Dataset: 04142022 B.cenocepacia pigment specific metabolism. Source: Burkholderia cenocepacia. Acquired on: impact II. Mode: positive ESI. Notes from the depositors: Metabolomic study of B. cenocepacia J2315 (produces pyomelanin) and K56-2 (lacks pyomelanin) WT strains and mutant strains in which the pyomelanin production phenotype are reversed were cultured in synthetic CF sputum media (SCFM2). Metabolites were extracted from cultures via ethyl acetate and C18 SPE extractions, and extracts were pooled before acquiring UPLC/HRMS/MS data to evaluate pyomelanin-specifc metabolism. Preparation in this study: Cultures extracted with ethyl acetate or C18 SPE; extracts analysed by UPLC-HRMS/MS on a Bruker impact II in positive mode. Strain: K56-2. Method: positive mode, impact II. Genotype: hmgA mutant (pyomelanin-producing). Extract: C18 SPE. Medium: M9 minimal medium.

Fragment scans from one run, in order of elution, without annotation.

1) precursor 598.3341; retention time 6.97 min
Strong (30-100%): 325.1731
Medium (10-30%): 296.1462,326.1717
Weak (0-10%): 183.1493,298.1632

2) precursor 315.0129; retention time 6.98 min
Strong (30-100%): 252.9805,268.0038,315.0128
Medium (10-30%): 219.0140,222.0367,232.0205,266.0085
Weak (0-10%): 189.0064,218.0056,250.9845,251.9743,267.0048,297.0021,313.0174

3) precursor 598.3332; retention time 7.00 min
Strong (30-100%): 325.1733
Medium (10-30%): 296.1475,326.1745
Weak (0-10%): 70.0650,183.1491,247.1197,297.1792

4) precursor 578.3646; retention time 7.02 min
Strong (30-100%): 177.0873,303.1913
Medium (10-30%): 114.0552,131.0816,159.0766,276.1805,304.1940
Weak (0-10%): 127.1118,150.0763,274.1659,275.1971

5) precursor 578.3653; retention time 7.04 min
Strong (30-100%): 177.0872,303.1914
Medium (10-30%): 114.0551,131.0817,150.0763,159.0764,276.1808,304.1940
Weak (0-10%): 127.1117,275.1966

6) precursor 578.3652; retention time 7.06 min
Strong (30-100%): 177.0872,303.1911
Medium (10-30%): 114.0551,131.0815,150.0762,159.0767,276.1806,304.1939
Weak (0-10%): 127.1123,275.1967

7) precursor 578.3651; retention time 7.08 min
Strong (30-100%): 303.1911
Medium (10-30%): 114.0550,131.0815,150.0760,159.0765,177.0870,276.1805,304.1940
Weak (0-10%): 127.1116,275.1965

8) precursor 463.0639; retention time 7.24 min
Strong (30-100%): 245.0253,463.0635
Medium (10-30%): 172.0377,201.0359,227.0142,387.0563,398.0429,416.0558,445.0508
Weak (0-10%): 200.0323,219.0460,263.0356,369.0466,461.0838

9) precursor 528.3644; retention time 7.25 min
Strong (30-100%): 154.1226,171.1492,341.2429
Medium (10-30%): 172.1514,227.1174,342.2458
Weak (0-10%): 70.0657,155.1256,172.1336,229.1530,255.1129,283.1086,305.2224,323.2319

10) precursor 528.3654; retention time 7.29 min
Strong (30-100%): 154.1228,171.1495,341.2433
Medium (10-30%): 342.2468
Weak (0-10%): 70.0653,155.1270,168.1389,170.1179,172.1333,172.1516,227.1179,255.1131,306.2089,323.2331

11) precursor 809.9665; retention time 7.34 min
Strong (30-100%): 360.1918
Medium (10-30%): 263.1389,361.1949,809.9622
Weak (0-10%): 200.1388

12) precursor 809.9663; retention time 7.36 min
Strong (30-100%): 360.1918
Medium (10-30%): 263.1388,361.1951,809.9608

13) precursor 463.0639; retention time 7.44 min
Strong (30-100%): 245.0252,463.0626
Medium (10-30%): 172.0370,200.0321,201.0353,219.0462,227.0146,387.0571,416.0555,445.0534
Weak (0-10%): 369.0474,388.0608,398.0436,461.0838

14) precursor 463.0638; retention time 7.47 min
Strong (30-100%): 245.0249,463.0627
Medium (10-30%): 172.0368,201.0350,219.0461,227.0140,387.0558,416.0548,445.0528
Weak (0-10%): 200.0312,263.0368,369.0824,398.0436,461.0837

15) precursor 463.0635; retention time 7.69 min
Strong (30-100%): 245.0252,463.0634
Medium (10-30%): 172.0371,200.0317,201.0352,219.0459,227.0148,387.0560,416.0551,445.0534
Weak (0-10%): 263.0364,388.0596,398.0446,427.0432

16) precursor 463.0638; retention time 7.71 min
Strong (30-100%): 245.0254,463.0631
Medium (10-30%): 172.0371,200.0319,201.0356,219.0460,227.0149,387.0569,416.0560,445.0530
Weak (0-10%): 263.0360,340.0482,369.0471,398.0443

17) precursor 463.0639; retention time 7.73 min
Strong (30-100%): 245.0250,463.0630
Medium (10-30%): 172.0368,201.0353,219.0458,227.0145,387.0571,416.0558,445.0537
Weak (0-10%): 200.0313,263.0359,369.0469,388.0597,398.0451

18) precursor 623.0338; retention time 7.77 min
Strong (30-100%): 393.9705,477.9896,540.0069,623.0317
Medium (10-30%): 269.9373,289.9425,331.9528,351.9607,413.9767,415.9727,455.9866,457.9829,475.9931,558.0181

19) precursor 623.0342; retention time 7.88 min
Strong (30-100%): 393.9709,477.9886,540.0065,623.0303
Medium (10-30%): 125.9916,289.9425,290.9277,331.9543,351.9600,413.9773,415.9734,455.9879,475.9946,558.0167

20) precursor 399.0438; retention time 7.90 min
Strong (30-100%): 323.0363,352.0351,381.0326,399.0429
Medium (10-30%): 302.0355,337.0117,350.0386,397.0477
Weak (0-10%): 273.0363,308.0135,322.0345,351.0341,379.0378

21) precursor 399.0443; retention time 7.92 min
Strong (30-100%): 323.0370,352.0353,381.0333,399.0434
Medium (10-30%): 302.0368,308.0136,337.0115,350.0383,397.0480
Weak (0-10%): 273.0374,305.0586,321.0404,351.0358,379.0359

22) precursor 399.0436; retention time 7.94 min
Strong (30-100%): 323.0367,352.0352,381.0328,399.0431
Medium (10-30%): 302.0361,308.0127,337.0117,350.0371,397.0489
Weak (0-10%): 273.0368,303.0429,305.0592,321.0409,351.0355

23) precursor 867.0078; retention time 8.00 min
Strong (30-100%): 473.2762,867.0058
Medium (10-30%): 376.2223,474.2796
Weak (0-10%): 70.0654,72.0808,120.0812,200.1401,245.1294,342.1818,344.1818,360.1917

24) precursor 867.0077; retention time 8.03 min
Strong (30-100%): 473.2760,867.0042
Medium (10-30%): 474.2801
Weak (0-10%): 200.1388,245.1285,342.1828,344.1815,376.2250,572.3420

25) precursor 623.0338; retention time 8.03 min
Strong (30-100%): 393.9700,477.9900,540.0073,623.0321
Medium (10-30%): 269.9363,289.9435,329.9593,331.9532,351.9597,413.9781,415.9736,455.9878,475.9945,558.0153

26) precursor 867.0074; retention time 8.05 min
Strong (30-100%): 473.2763,474.2795,867.0042
Weak (0-10%): 70.0650,228.1337,342.1814,344.1819,376.2227,475.2808,572.3443

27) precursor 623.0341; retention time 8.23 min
Strong (30-100%): 393.9704,477.9890,540.0071,623.0312
Medium (10-30%): 269.9361,289.9447,291.9384,331.9533,351.9610,413.9782,415.9731,455.9893,475.9942,558.0168

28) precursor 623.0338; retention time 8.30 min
Strong (30-100%): 393.9707,455.9877,475.9943,477.9907,540.0080,623.0323
Medium (10-30%): 125.9916,289.9427,290.9284,331.9542,351.9608,413.9778,415.9735,558.0181

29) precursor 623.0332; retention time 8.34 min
Strong (30-100%): 393.9706,475.9936,477.9909,540.0066,623.0316
Medium (10-30%): 125.9917,269.9366,289.9427,331.9525,351.9607,413.9773,415.9726,455.9872,558.0161

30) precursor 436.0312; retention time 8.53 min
Strong (30-100%): 389.0211,436.0294
Medium (10-30%): 418.0186
Weak (0-10%): 360.0228,387.0271,388.0204,390.0240,391.0187,434.0333
